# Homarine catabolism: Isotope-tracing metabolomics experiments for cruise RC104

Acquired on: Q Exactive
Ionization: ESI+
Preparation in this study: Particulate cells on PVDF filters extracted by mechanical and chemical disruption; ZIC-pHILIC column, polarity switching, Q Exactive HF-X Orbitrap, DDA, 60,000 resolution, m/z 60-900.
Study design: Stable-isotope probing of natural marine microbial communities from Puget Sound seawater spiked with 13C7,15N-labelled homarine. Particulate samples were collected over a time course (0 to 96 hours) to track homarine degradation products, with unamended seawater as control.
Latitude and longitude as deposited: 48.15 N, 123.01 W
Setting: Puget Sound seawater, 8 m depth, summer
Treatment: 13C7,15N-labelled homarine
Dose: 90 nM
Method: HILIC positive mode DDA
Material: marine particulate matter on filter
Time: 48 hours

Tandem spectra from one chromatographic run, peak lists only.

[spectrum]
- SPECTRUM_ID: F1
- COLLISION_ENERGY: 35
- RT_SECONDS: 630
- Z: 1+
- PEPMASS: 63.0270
59.9672;1 / 61.0114;27 / 63.0270;100

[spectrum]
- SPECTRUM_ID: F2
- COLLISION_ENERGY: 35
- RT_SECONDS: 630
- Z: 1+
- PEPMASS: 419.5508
50.9234;45 / 88.0641;48 / 95.8934;49 / 99.9586;49 / 112.9175;44 / 130.1229;48 /
157.8417;47 / 179.0403;100 / 251.0464;54 / 278.0546;53 / 285.0466;52 / 287.0442;75 /
311.8542;48 / 338.0490;54

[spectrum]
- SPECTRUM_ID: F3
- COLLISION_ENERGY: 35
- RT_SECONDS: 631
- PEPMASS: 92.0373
52.0190;100 / 65.0267;27 / 66.0219;7 / 66.9508;6 / 75.8958;7 / 75.9062;5 /
75.9668;7 / 92.0374;10

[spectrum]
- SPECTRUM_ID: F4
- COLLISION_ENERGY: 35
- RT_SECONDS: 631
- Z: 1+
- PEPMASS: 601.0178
79.8966;20 / 88.0642;47 / 96.0822;20 / 134.0615;19 / 147.9419;19 / 177.0435;100 /
283.0499;88 / 332.0412;24 / 336.0528;84 / 446.8680;20 / 461.7723;22 / 494.4313;21 /
546.5781;22

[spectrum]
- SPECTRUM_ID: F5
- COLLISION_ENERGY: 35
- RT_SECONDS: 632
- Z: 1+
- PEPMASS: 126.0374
61.9529;70 / 85.0514;57 / 101.0256;62 / 102.0222;100 / 109.0762;59 / 120.0327;92 /
121.0358;76

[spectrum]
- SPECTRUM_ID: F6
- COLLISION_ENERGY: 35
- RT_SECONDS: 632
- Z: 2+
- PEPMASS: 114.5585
55.0550;8 / 58.0658;6 / 59.0611;7 / 61.6813;6 / 64.2341;6 / 69.0706;14 /
69.6410;9 / 70.0658;22 / 72.0814;100 / 72.7203;7 / 79.0548;17 / 86.0606;9 /
96.0814;8 / 97.0651;10 / 98.0606;65 / 98.0969;15 / 139.9853;6 / 182.7497;6

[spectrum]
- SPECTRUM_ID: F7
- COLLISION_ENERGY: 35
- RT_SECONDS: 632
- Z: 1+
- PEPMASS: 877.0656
88.0643;29 / 177.0433;81 / 179.0407;67 / 219.0639;100 / 219.0743;33 / 285.0470;46 /
287.0442;88 / 289.0417;46 / 338.0502;55 / 340.0477;95 / 342.0435;71 / 391.0538;44 /
395.0450;35 / 446.0520;39 / 447.0519;29 / 448.0500;64 / 449.0490;39 / 544.3995;30

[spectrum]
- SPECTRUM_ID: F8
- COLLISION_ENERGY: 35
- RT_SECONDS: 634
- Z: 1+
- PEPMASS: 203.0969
128.0651;5 / 157.0914;100 / 180.0271;2 / 203.0968;96

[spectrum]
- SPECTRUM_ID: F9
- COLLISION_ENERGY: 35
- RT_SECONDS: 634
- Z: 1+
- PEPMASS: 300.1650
61.8965;80 / 62.0498;70 / 62.0728;75 / 63.9202;79 / 76.1010;88 / 139.0401;77 /
251.1616;96 / 262.2159;85 / 300.1642;100

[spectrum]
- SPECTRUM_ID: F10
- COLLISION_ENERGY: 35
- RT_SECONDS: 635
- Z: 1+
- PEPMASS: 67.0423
52.9059;85 / 57.1674;90 / 58.1675;82 / 65.4950;100

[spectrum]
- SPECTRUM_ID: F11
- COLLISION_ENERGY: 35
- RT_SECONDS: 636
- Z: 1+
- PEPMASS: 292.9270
51.9559;57 / 64.0167;73 / 74.9317;88 / 79.1003;70 / 100.0225;60 / 118.0872;64 /
146.9574;71 / 162.1279;64 / 212.9683;65 / 223.8858;100 / 225.7467;62 / 237.0976;69

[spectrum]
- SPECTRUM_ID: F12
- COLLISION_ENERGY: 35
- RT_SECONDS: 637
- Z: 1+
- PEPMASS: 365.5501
63.0583;47 / 119.8909;59 / 177.0436;58 / 193.1336;100 / 214.0892;67 / 271.9743;63 /
279.2783;56 / 294.1080;56 / 295.9500;51

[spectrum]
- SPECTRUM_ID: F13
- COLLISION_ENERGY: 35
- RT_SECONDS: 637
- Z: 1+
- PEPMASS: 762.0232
61.9208;35 / 93.8651;43 / 156.9663;37 / 164.9602;42 / 196.9577;36 / 236.9858;49 /
238.9842;57 / 285.0479;50 / 305.1809;39 / 333.0080;50 / 334.0052;46 / 358.4162;37 /
414.5088;100 / 424.3685;37 / 670.6371;44

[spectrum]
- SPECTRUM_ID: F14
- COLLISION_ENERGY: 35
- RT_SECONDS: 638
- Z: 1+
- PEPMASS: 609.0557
70.9304;7 / 71.0377;17 / 88.0642;55 / 90.0612;42 / 167.0878;7 / 177.0438;36 /
179.0405;100 / 181.0377;50 / 187.1256;7 / 203.9718;7 / 285.0468;50 / 287.0438;80 /
289.0413;23 / 338.0500;37 / 340.0472;70 / 342.0444;63 / 376.3716;7 / 478.1336;7

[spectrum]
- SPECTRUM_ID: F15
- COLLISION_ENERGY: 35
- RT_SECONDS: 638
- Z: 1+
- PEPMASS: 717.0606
71.0377;16 / 73.0347;12 / 88.0641;36 / 90.0611;26 / 177.0434;38 / 179.0404;100 /
181.0375;62 / 183.0345;6 / 283.0493;8 / 285.0468;55 / 287.0437;85 / 289.0409;35 /
291.0376;6 / 338.0498;33 / 340.0469;82 / 342.0442;60 / 344.0414;17 / 395.0470;8

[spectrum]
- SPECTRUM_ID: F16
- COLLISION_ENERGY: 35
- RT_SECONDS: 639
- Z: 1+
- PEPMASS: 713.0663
71.0377;13 / 88.0641;39 / 90.0612;11 / 177.0434;78 / 179.0405;89 / 181.0375;21 /
232.0437;10 / 283.0496;32 / 285.0467;93 / 287.0436;48 / 289.0417;7 / 336.0529;28 /
338.0499;100 / 340.0471;70 / 342.0439;10 / 391.0518;8 / 393.0494;10 / 446.0539;9

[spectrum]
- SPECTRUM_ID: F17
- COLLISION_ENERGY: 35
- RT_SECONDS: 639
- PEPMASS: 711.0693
71.0377;14 / 88.0641;31 / 90.0613;5 / 105.0906;4 / 177.0434;100 / 179.0405;61 /
181.0378;6 / 230.0470;5 / 232.0431;3 / 283.0496;44 / 285.0465;63 / 287.0437;18 /
336.0529;41 / 338.0499;78 / 340.0471;27 / 389.0558;4 / 391.0536;8 / 393.0503;5

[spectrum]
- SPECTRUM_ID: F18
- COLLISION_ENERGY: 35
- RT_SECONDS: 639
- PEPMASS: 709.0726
71.0377;14 / 88.0641;31 / 90.0610;3 / 105.0904;3 / 177.0434;100 / 179.0405;29 /
194.0700;3 / 230.0465;7 / 232.0444;3 / 283.0496;65 / 285.0468;41 / 336.0528;55 /
338.0498;54 / 389.0554;3 / 391.0526;3

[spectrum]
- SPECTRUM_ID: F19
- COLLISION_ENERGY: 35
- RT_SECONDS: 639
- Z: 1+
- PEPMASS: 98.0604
56.9656;100 / 70.0659;30 / 74.9760;3 / 98.0605;85

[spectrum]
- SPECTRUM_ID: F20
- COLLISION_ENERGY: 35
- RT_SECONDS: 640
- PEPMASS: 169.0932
74.9316;7 / 104.0742;19 / 105.9961;8 / 122.0846;12 / 124.0065;100 / 133.9682;5 /
151.0826;9 / 151.9785;8 / 169.0931;7

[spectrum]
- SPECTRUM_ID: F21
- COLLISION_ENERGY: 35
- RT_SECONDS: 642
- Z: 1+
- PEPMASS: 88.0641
60.0452;5 / 70.0658;100 / 71.0497;10

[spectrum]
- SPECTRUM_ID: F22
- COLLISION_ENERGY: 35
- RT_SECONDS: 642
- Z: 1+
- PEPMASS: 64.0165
52.9710;98 / 61.3732;100

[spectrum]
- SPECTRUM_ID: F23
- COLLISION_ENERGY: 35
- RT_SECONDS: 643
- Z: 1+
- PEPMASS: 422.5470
62.9524;12 / 139.8949;16 / 217.1637;100 / 301.9979;17 / 324.0614;15 / 359.2043;14

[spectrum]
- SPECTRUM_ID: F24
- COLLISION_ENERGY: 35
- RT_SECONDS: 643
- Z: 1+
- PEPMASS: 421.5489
54.0465;54 / 60.0276;67 / 61.9650;57 / 119.0562;51 / 134.8389;55 / 175.8996;76 /
179.0410;100 / 179.1437;64 / 274.2972;61 / 287.0439;73 / 302.0004;98 / 342.1770;59

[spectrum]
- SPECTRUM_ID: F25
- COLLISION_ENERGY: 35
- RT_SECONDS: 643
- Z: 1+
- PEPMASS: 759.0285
80.8690;35 / 116.9846;57 / 132.0133;42 / 134.0110;48 / 177.0428;37 / 183.9835;38 /
219.9598;59 / 222.9910;49 / 224.9886;56 / 234.9892;42 / 236.9871;100 / 275.0350;36 /
330.9940;50 / 333.0085;57 / 377.8589;38 / 382.0005;47 / 383.9965;68 / 413.5094;54

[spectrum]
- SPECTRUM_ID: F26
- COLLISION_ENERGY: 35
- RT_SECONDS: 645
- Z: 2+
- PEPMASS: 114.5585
55.0550;10 / 58.1899;6 / 69.0705;10 / 70.0657;9 / 72.0815;95 / 72.6350;6 /
72.6921;7 / 72.7345;6 / 75.0050;6 / 77.8931;8 / 79.0548;8 / 96.0812;15 /
98.0605;45 / 98.0971;9 / 123.6769;7 / 159.3801;7 / 213.8091;100 / 218.5919;7

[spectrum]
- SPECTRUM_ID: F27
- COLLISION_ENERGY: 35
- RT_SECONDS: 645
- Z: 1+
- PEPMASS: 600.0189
57.9084;77 / 70.0564;74 / 73.0572;71 / 294.7822;96 / 574.0287;100

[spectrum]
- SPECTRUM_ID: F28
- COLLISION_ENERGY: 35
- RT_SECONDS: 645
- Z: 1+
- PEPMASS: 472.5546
73.0676;39 / 91.0822;46 / 108.8638;40 / 112.0874;42 / 125.9859;38 / 137.0382;52 /
175.2150;47 / 285.0467;100 / 322.1566;53 / 326.9138;64 / 332.9414;55 / 338.0513;62 /
340.0468;68

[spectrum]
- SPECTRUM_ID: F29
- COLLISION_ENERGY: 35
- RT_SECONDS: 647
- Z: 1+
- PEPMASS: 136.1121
121.0887;2 / 136.1121;100

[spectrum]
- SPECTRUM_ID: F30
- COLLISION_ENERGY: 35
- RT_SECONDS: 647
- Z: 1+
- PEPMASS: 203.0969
128.0650;6 / 157.0915;96 / 180.0274;3 / 203.0969;100

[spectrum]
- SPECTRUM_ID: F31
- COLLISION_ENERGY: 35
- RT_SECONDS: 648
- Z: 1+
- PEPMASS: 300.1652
78.9398;86 / 143.8170;82 / 168.1396;100 / 172.9845;92 / 182.8599;98

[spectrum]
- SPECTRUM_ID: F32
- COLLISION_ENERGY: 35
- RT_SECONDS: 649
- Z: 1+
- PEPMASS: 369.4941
53.6615;27 / 57.1337;33 / 66.8287;26 / 69.5460;29 / 69.5603;26 / 69.6222;28 /
73.2975;25 / 79.1165;31 / 79.1941;31 / 79.2414;27 / 79.8007;26 / 87.0443;24 /
112.8056;24 / 188.4979;30 / 266.4218;25 / 272.0969;29 / 275.6412;26 / 301.9751;100

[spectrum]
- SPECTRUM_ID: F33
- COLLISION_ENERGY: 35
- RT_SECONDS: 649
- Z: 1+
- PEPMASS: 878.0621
116.0120;14 / 177.0434;36 / 179.0405;100 / 181.0380;52 / 183.0345;15 / 285.0471;54 /
287.0433;71 / 289.0403;25 / 338.0503;54 / 340.0474;91 / 342.0450;79 / 344.0410;15 /
393.0491;39 / 394.0481;29 / 395.0479;41 / 448.0509;44 / 449.0503;16 / 555.0575;16

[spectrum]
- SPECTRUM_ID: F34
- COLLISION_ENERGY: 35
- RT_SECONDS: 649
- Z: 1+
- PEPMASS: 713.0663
71.0378;19 / 73.0348;5 / 88.0642;44 / 90.0612;12 / 177.0436;90 / 179.0405;100 /
181.0376;23 / 232.0438;8 / 283.0496;32 / 285.0469;75 / 287.0439;36 / 289.0417;7 /
336.0530;19 / 338.0501;81 / 340.0474;63 / 342.0448;13 / 391.0533;6 / 393.0500;8

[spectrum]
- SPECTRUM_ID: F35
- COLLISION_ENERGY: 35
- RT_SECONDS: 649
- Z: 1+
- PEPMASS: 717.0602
71.0378;13 / 73.0347;8 / 88.0642;31 / 90.0612;27 / 177.0435;45 / 179.0406;100 /
181.0375;53 / 218.2734;7 / 283.0493;8 / 285.0469;36 / 287.0438;65 / 289.0407;31 /
338.0499;27 / 340.0471;63 / 342.0444;50 / 344.0416;14 / 393.0504;7 / 395.0470;7

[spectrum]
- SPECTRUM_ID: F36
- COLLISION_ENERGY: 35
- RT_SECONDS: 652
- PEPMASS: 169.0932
75.0763;3 / 89.0424;3 / 104.0742;100 / 122.0846;62 / 124.0065;23 / 151.0827;37 /
169.0932;42

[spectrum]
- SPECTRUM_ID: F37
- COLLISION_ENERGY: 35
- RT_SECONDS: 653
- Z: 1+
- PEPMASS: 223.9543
77.9269;83 / 79.0112;89 / 165.0547;100 / 172.9757;81 / 196.9218;85

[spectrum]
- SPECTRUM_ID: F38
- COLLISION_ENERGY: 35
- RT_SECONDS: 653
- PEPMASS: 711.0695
71.0378;14 / 73.0347;3 / 88.0641;41 / 90.0611;6 / 177.0434;100 / 179.0405;63 /
181.0373;4 / 230.0468;8 / 232.0438;6 / 283.0495;52 / 285.0467;69 / 287.0438;14 /
336.0529;47 / 338.0499;92 / 340.0471;29 / 391.0531;10 / 393.0503;5 / 444.0568;3

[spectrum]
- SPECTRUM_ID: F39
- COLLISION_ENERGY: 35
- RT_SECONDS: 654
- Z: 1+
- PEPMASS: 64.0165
52.9557;100 / 55.9170;97 / 57.8987;98

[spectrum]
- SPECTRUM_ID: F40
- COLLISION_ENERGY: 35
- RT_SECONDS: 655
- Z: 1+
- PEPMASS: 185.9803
62.9486;11 / 83.0610;6 / 103.9747;3 / 121.9852;49 / 139.9956;100 / 145.0010;11 /
151.9786;3 / 163.0115;23

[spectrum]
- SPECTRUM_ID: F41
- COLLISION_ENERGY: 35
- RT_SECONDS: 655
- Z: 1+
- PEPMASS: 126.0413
63.9932;43 / 101.0254;100 / 102.0221;91 / 103.0255;92 / 120.0328;46 / 121.0153;75 /
121.0359;55

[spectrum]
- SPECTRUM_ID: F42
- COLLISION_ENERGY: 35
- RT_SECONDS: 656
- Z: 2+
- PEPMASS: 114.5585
55.0549;8 / 68.0500;8 / 69.0706;12 / 72.0814;100 / 72.6069;6 / 79.0547;8 /
79.2685;7 / 81.1222;7 / 85.5075;6 / 86.2926;6 / 95.4085;6 / 96.0810;8 /
98.0969;16 / 121.1364;6 / 123.4276;6 / 123.6311;6 / 149.4462;6 / 214.7612;65

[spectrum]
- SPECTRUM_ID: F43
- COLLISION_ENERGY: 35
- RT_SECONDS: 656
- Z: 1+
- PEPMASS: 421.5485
84.8644;82 / 88.0642;100 / 127.1582;72 / 137.1288;77 / 350.3925;70 / 355.1779;75

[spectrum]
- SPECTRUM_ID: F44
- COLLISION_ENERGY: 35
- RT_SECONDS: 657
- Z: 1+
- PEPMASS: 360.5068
63.0935;64 / 163.1008;71 / 165.8970;83 / 196.8410;78 / 272.3169;100 / 357.4082;65

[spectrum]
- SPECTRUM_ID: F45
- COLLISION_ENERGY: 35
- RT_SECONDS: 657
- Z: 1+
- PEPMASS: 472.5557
51.0413;81 / 62.0700;79 / 67.0127;76 / 96.9214;68 / 106.0544;74 / 127.8980;67 /
177.0439;75 / 179.0408;100 / 340.0461;97 / 353.7676;83 / 402.9690;78 / 428.3178;86 /
440.0198;72

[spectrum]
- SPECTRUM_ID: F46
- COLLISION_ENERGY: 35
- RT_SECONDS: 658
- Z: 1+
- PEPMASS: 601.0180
71.0377;19 / 73.0551;15 / 88.0641;31 / 99.8649;13 / 105.1266;17 / 177.0434;100 /
226.8750;17 / 236.9867;24 / 242.8813;16 / 283.0496;55 / 320.3778;16 / 336.0530;78 /
345.0944;15 / 454.8909;14

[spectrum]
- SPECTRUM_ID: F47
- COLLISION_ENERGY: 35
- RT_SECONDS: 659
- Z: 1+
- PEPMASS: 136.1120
121.0888;2 / 136.1121;100

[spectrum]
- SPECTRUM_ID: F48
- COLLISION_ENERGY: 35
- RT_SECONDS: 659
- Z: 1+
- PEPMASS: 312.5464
73.9316;39 / 91.0547;100 / 104.1074;71 / 107.8845;39 / 177.0437;44 / 179.0407;81 /
214.9254;39 / 236.2961;41 / 295.0880;50 / 301.9991;73

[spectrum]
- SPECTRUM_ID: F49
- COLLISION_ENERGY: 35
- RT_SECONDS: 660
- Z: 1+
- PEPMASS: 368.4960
60.9787;73 / 82.8856;93 / 225.2680;85 / 271.0918;100 / 291.9956;87 / 292.0151;92 /
329.3454;93 / 351.3448;96

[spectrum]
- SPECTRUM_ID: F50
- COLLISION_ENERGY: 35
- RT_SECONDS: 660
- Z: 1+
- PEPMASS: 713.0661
71.0377;17 / 73.0347;6 / 88.0641;42 / 90.0612;15 / 177.0434;96 / 179.0404;100 /
181.0373;27 / 232.0439;9 / 283.0498;39 / 285.0467;81 / 287.0437;49 / 289.0410;9 /
336.0529;25 / 338.0499;88 / 340.0471;71 / 342.0443;13 / 391.0532;8 / 393.0503;7

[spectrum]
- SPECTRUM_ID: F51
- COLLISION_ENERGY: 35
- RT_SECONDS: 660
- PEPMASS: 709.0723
71.0378;14 / 88.0642;30 / 90.0611;4 / 105.0904;3 / 124.0404;2 / 177.0435;100 /
179.0405;31 / 194.0704;2 / 230.0471;6 / 283.0497;63 / 285.0466;38 / 336.0528;65 /
338.0499;54 / 389.0559;4 / 391.0533;4 / 442.0598;3 / 567.0767;3

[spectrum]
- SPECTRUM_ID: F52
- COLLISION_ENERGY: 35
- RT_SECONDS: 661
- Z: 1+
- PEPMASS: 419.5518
52.9348;38 / 61.9201;48 / 83.0743;43 / 88.0641;80 / 110.0734;46 / 124.0461;40 /
171.1383;47 / 177.0438;100 / 179.0407;84 / 181.0368;48 / 187.8270;42 / 238.1290;48 /
285.0464;74 / 287.0444;76 / 338.0496;63 / 340.0468;61 / 369.4347;49

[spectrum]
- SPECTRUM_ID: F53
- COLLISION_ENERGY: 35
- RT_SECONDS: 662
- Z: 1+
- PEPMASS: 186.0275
62.9487;6 / 74.9318;3 / 79.0211;3 / 95.8665;3 / 96.1135;3 / 96.8645;3 /
100.9524;3 / 103.9750;4 / 120.9563;3 / 120.9886;4 / 121.9853;43 / 138.9994;4 /
139.9957;100 / 145.0011;14 / 158.1708;3 / 163.0118;22 / 186.0280;5

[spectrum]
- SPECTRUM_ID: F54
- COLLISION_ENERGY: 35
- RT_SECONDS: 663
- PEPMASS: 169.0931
75.0762;3 / 89.0423;4 / 104.0742;100 / 105.9960;3 / 122.0846;68 / 124.0064;28 /
151.0827;41 / 169.0932;43

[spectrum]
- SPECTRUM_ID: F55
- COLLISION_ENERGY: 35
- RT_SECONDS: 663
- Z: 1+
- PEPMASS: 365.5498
52.0436;70 / 63.9825;83 / 79.0496;95 / 125.9533;77 / 179.0406;94 / 214.0893;100 /
268.8601;76 / 335.8893;84

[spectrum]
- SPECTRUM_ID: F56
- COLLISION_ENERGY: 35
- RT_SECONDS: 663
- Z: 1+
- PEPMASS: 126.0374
84.8884;34 / 85.0516;42 / 88.0311;40 / 102.0222;97 / 103.0257;100 / 120.0325;50 /
121.0152;88 / 121.0360;55

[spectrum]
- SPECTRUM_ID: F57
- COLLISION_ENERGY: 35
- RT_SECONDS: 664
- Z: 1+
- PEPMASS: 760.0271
76.9261;39 / 177.0431;44 / 179.0399;38 / 183.9835;56 / 217.9632;58 / 219.9603;41 /
234.9892;71 / 236.9868;86 / 238.9835;41 / 325.9682;49 / 333.0093;51 / 342.0429;41 /
373.0299;42 / 413.5092;100 / 441.0119;47 / 543.2057;37 / 714.8127;97 / 748.9073;44

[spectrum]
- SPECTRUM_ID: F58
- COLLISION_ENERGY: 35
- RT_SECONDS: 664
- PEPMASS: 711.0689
71.0377;15 / 88.0641;38 / 90.0613;6 / 105.0907;6 / 177.0435;100 / 179.0405;62 /
181.0380;5 / 230.0471;5 / 232.0437;5 / 283.0494;45 / 285.0467;68 / 287.0439;17 /
336.0528;39 / 338.0499;76 / 340.0469;28 / 391.0534;10 / 393.0500;4 / 446.0557;3

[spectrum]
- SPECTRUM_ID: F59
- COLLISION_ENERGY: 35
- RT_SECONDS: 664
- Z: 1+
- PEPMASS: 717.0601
71.0377;14 / 73.0348;14 / 88.0642;39 / 90.0612;27 / 177.0435;39 / 179.0405;100 /
181.0375;56 / 283.0500;8 / 285.0468;52 / 287.0439;79 / 289.0410;36 / 291.0381;6 /
338.0500;35 / 340.0472;78 / 342.0443;65 / 344.0416;19 / 393.0509;6 / 395.0459;7

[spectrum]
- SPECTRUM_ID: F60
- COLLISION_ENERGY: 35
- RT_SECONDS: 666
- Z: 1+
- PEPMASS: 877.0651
177.0436;42 / 179.0407;92 / 181.0379;38 / 285.0471;64 / 287.0444;61 / 338.0492;55 /
340.0478;100 / 342.0443;58 / 361.0797;27 / 384.9810;27 / 392.0519;35 / 393.0508;52 /
394.0491;74 / 448.0516;26 / 555.0563;35 / 556.0568;27 / 580.7501;25 / 615.4045;27

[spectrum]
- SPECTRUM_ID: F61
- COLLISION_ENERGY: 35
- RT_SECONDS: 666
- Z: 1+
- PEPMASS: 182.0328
58.9541;7 / 99.9803;9 / 117.9906;70 / 136.0010;100 / 141.0064;12 / 159.0170;20

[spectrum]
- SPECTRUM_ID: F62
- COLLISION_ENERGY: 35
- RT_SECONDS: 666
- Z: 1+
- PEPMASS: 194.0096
58.0659;23 / 69.9266;12 / 69.9487;13 / 69.9511;13 / 72.0815;100 / 72.9093;12 /
72.9592;14 / 120.8736;14 / 120.8889;13 / 123.0111;31 / 135.0443;84 / 149.0595;14

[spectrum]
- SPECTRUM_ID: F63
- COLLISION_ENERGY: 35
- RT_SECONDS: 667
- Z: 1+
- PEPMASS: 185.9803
62.9486;6 / 72.0813;3 / 98.0970;2 / 115.9191;3 / 116.1072;3 / 121.9852;44 /
137.0709;3 / 138.9990;3 / 139.9956;100 / 145.0009;14 / 163.0117;22

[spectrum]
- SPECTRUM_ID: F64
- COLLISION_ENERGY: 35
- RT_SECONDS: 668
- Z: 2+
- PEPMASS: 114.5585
50.9766;6 / 55.0549;7 / 59.0610;8 / 66.6795;7 / 68.0501;7 / 68.5110;6 /
69.0705;13 / 69.1731;6 / 72.0815;100 / 72.4617;7 / 79.0548;13 / 96.0813;10 /
98.0969;20 / 123.4616;6 / 140.0939;6 / 144.6545;6 / 219.2665;11 / 219.2788;14

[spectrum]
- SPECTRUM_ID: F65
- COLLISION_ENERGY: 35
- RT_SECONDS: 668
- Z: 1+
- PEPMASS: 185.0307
60.9511;5 / 61.9519;7 / 74.9314;4 / 84.0812;4 / 95.0495;8 / 112.0996;7 /
119.9878;34 / 120.9882;64 / 137.9983;63 / 138.9986;100 / 143.0034;8 / 144.0044;11 /
161.0141;13 / 162.0149;31

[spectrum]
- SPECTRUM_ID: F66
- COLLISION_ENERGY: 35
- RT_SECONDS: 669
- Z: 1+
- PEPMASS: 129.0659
83.0609;100 / 100.0397;5 / 129.0659;99

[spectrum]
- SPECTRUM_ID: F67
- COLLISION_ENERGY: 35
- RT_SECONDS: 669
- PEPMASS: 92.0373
52.0190;100 / 59.0383;6 / 63.9234;7 / 63.9527;10 / 65.0267;19 / 92.0371;10

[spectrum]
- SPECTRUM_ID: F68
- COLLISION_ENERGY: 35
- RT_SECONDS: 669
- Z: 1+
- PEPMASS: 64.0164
55.0736;83 / 55.5434;100 / 55.9777;89 / 57.9406;93

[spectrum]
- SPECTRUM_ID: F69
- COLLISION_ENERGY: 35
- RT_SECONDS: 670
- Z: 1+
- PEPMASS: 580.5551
56.0438;77 / 57.0742;86 / 125.0556;92 / 218.0972;98 / 258.1513;91 / 432.6547;100

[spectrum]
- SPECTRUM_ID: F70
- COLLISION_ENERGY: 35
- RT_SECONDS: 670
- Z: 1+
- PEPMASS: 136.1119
121.0886;2 / 136.1121;100

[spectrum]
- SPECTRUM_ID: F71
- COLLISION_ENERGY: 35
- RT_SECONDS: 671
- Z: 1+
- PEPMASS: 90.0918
55.0550;42 / 72.0814;22 / 73.0655;100 / 90.0918;37

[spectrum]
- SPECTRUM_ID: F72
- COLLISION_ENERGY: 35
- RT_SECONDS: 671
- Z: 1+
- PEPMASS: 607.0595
71.0378;23 / 73.0346;14 / 88.0642;45 / 89.9961;6 / 90.0611;23 / 158.9494;6 /
177.0435;71 / 179.0405;100 / 181.0378;30 / 283.0497;20 / 285.0467;65 / 287.0437;42 /
336.0527;7 / 338.0502;49 / 340.0472;64 / 342.0437;21 / 371.4151;6 / 567.1095;7

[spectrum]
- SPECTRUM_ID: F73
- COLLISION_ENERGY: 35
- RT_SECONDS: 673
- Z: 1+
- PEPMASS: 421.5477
72.9695;41 / 90.0611;51 / 119.0336;51 / 162.0766;49 / 301.9751;100 / 360.1526;46 /
379.7748;52

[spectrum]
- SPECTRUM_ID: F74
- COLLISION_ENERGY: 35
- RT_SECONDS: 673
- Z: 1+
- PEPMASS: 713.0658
71.0377;20 / 88.0641;40 / 90.0612;17 / 177.0435;83 / 179.0405;100 / 181.0376;22 /
230.0464;7 / 232.0435;8 / 283.0495;32 / 285.0466;80 / 287.0440;42 / 336.0536;19 /
338.0497;81 / 340.0470;74 / 342.0440;13 / 391.0536;6 / 393.0505;8 / 446.0539;6
